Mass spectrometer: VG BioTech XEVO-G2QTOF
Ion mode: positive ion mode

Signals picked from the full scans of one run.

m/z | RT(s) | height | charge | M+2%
225.167 | 679 | 3.8e2 | - | -
245.112 | 679 | 2.9e2 | - | -
297.243 | 679 | 1.8e2 | - | -
198.151 | 679 | 1.8e2 | - | -
335.198 | 679 | 2.8e2 | - | -
349.175 | 679 | 2.1e2 | - | -
565.143 | 680 | 2.1e2 | - | -
189.960 | 680 | 2.1e2 | - | -
354.408 | 680 | 1.9e2 | - | -
413.174 | 680 | 1.6e2 | - | -
191.957 | 680 | 1.5e2 | - | -
200.167 | 681 | 2.9e2 | - | -
158.118 | 683 | 2.8e2 | - | -
425.161 | 683 | 1.1e2 | - | -
235.180 | 684 | 2.6e2 | - | -
225.173 | 685 | 1.8e2 | - | -
610.193 | 685 | 1.4e2 | - | -
198.146 | 686 | 2.4e2 | - | -
129.066 | 686 | 1.5e2 | - | -
350.183 | 686 | 1.4e2 | - | -
289.143 | 687 | 3.9e2 | - | -
338.334 | 687 | 3.3e2 | - | -
234.964 | 688 | 1.7e2 | - | -
631.117 | 688 | 1.5e2 | - | -
363.157 | 688 | 1.4e2 | - | -
490.291 | 690 | 2.9e2 | - | -
534.325 | 690 | 2.4e2 | - | -
353.203 | 690 | 2.2e2 | - | -
198.149 | 690 | 2.0e2 | - | -
985.654 | 690 | 1.2e2 | - | -
279.158 | 691 | 2.5e2 | - | -
985.628 | 691 | 2.1e2 | - | -
479.825 | 691 | 2.0e2 | - | -
129.112 | 691 | 2.0e2 | - | -
351.185 | 691 | 1.8e2 | - | -
409.271 | 692 | 2.4e2 | - | -
184.138 | 692 | 2.4e2 | - | -
534.306 | 692 | 1.4e2 | - | -
766.526 | 693 | 3.6e2 | - | -
349.180 | 693 | 2.6e2 | - | -
525.233 | 693 | 1.7e2 | - | -
200.163 | 693 | 1.5e2 | - | -
501.836 | 693 | 1.3e2 | - | -
607.306 | 693 | 1.2e2 | - | -
701.561 | 693 | 1.1e2 | - | -
512.304 | 693 | 3.1e2 | - | -
491.296 | 693 | 1.3e2 | - | -
634.430 | 694 | 2.5e2 | - | -
187.127 | 694 | 2.0e2 | - | -
502.339 | 694 | 1.9e2 | - | -
200.127 | 695 | 3.2e2 | - | -
744.578 | 695 | 2.5e2 | - | -
832.636 | 695 | 2.1e2 | - | -
546.381 | 695 | 1.9e2 | - | -
568.492 | 695 | 1.8e2 | - | -
158.157 | 695 | 1.3e2 | - | -
700.557 | 695 | 4.1e2 | - | -
409.160 | 695 | 2.0e2 | - | -
568.479 | 696 | 3.4e2 | - | -
425.150 | 696 | 1.9e2 | - | -
354.403 | 696 | 1.5e2 | - | -
546.399 | 696 | 1.1e2 | - | -
413.300 | 696 | 4.0e2 | - | -
524.453 | 696 | 2.3e2 | - | -
236.141 | 696 | 2.0e2 | - | -
383.189 | 696 | 1.8e2 | - | -
479.832 | 696 | 1.8e2 | - | -
607.284 | 696 | 1.5e2 | - | -
635.429 | 696 | 1.4e2 | - | -
759.398 | 696 | 1.4e2 | - | -
365.166 | 698 | 3.3e2 | - | -
811.527 | 698 | 1.7e2 | - | -
277.105 | 698 | 1.5e2 | - | -
275.128 | 698 | 1.2e2 | - | -
899.593 | 698 | 1.1e2 | - | -
853.580 | 699 | 3.7e2 | - | -
289.139 | 699 | 3.1e2 | - | -
353.214 | 699 | 1.8e2 | - | -
590.417 | 699 | 1.8e2 | - | -
788.614 | 699 | 1.6e2 | - | -
723.502 | 699 | 1.5e2 | - | -
251.185 | 699 | 1.4e2 | - | -
111.017 | 699 | 1.4e2 | - | -
234.960 | 699 | 2.8e2 | - | -
122.926 | 699 | 2.1e2 | - | -
480.427 | 699 | 1.8e2 | - | -
809.568 | 699 | 1.6e2 | - | -
354.416 | 699 | 1.5e2 | - | -
765.500 | 700 | 4.0e2 | - | -
236.963 | 700 | 2.2e2 | - | -
130.124 | 700 | 1.7e2 | - | -
767.503 | 700 | 1.2e2 | - | -
855.554 | 700 | 1.2e2 | - | -
351.189 | 701 | 2.8e2 | - | -
235.182 | 701 | 2.9e2 | - | -
363.151 | 701 | 2.2e2 | - | -
102.074 | 701 | 1.5e2 | - | -
102.090 | 701 | 1.4e2 | - | -
409.167 | 701 | 1.4e2 | - | -
103.132 | 701 | 1.1e2 | - | -
365.172 | 702 | 2.6e2 | - | -
112.086 | 702 | 2.5e2 | - | -
383.185 | 702 | 2.1e2 | - | -
200.166 | 702 | 1.8e2 | - | -
525.224 | 702 | 1.7e2 | - | -
198.150 | 702 | 1.5e2 | - | -
431.180 | 702 | 1.4e2 | - | -
656.549 | 702 | 1.3e2 | - | -
422.308 | 702 | 1.2e2 | - | -
419.306 | 703 | 2.4e2 | - | -
149.023 | 703 | 1.4e2 | - | -
367.190 | 703 | 4.0e2 | - | -
419.320 | 703 | 3.1e2 | - | -
353.208 | 703 | 2.8e2 | - | -
225.170 | 703 | 2.3e2 | - | -
425.153 | 703 | 2.2e2 | - | -
897.612 | 703 | 1.4e2 | - | -
525.246 | 703 | 1.3e2 | - | -
678.477 | 703 | 1.2e2 | - | -
200.126 | 704 | 3.6e2 | - | -
369.197 | 704 | 3.0e2 | - | -
337.212 | 704 | 2.0e2 | - | -
633.446 | 704 | 1.6e2 | - | -
458.276 | 704 | 1.5e2 | - | -
345.037 | 704 | 1.4e2 | - | -
347.183 | 704 | 1.3e2 | - | -
413.186 | 704 | 1.3e2 | - | -
236.959 | 704 | 2.3e2 | - | -
589.412 | 704 | 1.8e2 | - | -
233.071 | 704 | 1.6e2 | - | -
142.097 | 704 | 1.5e2 | - | -
129.107 | 704 | 1.5e2 | - | -
281.078 | 704 | 1.3e2 | - | -
351.195 | 706 | 4.1e2 | - | -
419.312 | 706 | 3.7e2 | - | -
207.158 | 706 | 2.4e2 | - | -
637.390 | 706 | 1.7e2 | - | -
525.212 | 706 | 1.7e2 | - | -
129.065 | 706 | 1.2e2 | - | -
158.117 | 707 | 2.2e2 | - | -
231.101 | 707 | 2.1e2 | - | -
240.158 | 708 | 2.9e2 | - | -
637.422 | 708 | 2.6e2 | - | -
189.959 | 708 | 2.3e2 | - | -
897.587 | 708 | 1.3e2 | - | -
129.069 | 708 | 1.1e2 | - | -
365.158 | 709 | 2.1e2 | - | -
184.988 | 709 | 2.0e2 | - | -
415.189 | 709 | 1.4e2 | - | -
191.959 | 709 | 1.2e2 | - | -
546.377 | 709 | 1.2e2 | - | -
391.289 | 709 | 1.2e2 | - | -
637.404 | 710 | 3.0e2 | - | -
153.142 | 710 | 2.9e2 | - | -
236.141 | 710 | 2.6e2 | - | -
233.084 | 710 | 1.9e2 | - | -
254.153 | 710 | 2.8e2 | - | -
233.076 | 710 | 2.7e2 | - | -
112.017 | 710 | 2.0e2 | - | -
792.572 | 710 | 1.9e2 | - | -
140.105 | 710 | 1.8e2 | - | -
231.100 | 710 | 1.6e2 | - | -
275.127 | 710 | 1.5e2 | - | -
677.450 | 710 | 1.3e2 | - | -
422.299 | 710 | 1.1e2 | - | -
589.400 | 710 | 1.1e2 | - | -
170.096 | 711 | 2.3e2 | - | -
638.412 | 711 | 2.3e2 | - | -
158.120 | 711 | 1.8e2 | - | -
354.409 | 712 | 2.0e2 | - | -
429.165 | 712 | 1.4e2 | - | -
186.980 | 712 | 1.3e2 | - | -
182.189 | 712 | 1.3e2 | - | -
814.506 | 712 | 3.9e2 | - | -
153.134 | 712 | 2.9e2 | - | -
347.184 | 712 | 2.6e2 | - | -
787.426 | 712 | 2.4e2 | - | -
769.379 | 712 | 1.4e2 | - | -
88.076 | 712 | 1.4e2 | - | -
707.378 | 712 | 1.4e2 | - | -
441.263 | 712 | 1.4e2 | - | -
381.161 | 714 | 2.3e2 | - | -
136.021 | 714 | 2.1e2 | - | -
200.162 | 714 | 2.0e2 | - | -
565.160 | 714 | 1.5e2 | - | -
187.126 | 715 | 2.6e2 | - | -
100.075 | 715 | 2.1e2 | - | -
140.110 | 715 | 1.2e2 | - | -
236.959 | 716 | 2.5e2 | - | -
882.614 | 716 | 1.2e2 | - | -
333.168 | 716 | 1.2e2 | - | -
548.335 | 717 | 2.7e2 | - | -
381.164 | 717 | 1.9e2 | - | -
429.004 | 717 | 1.4e2 | - | -
516.353 | 717 | 1.4e2 | - | -
429.241 | 717 | 1.1e2 | - | -
526.320 | 717 | 2.8e2 | 2 | -
279.096 | 717 | 1.9e2 | - | -
184.136 | 717 | 1.8e2 | - | -
233.078 | 717 | 1.4e2 | - | -
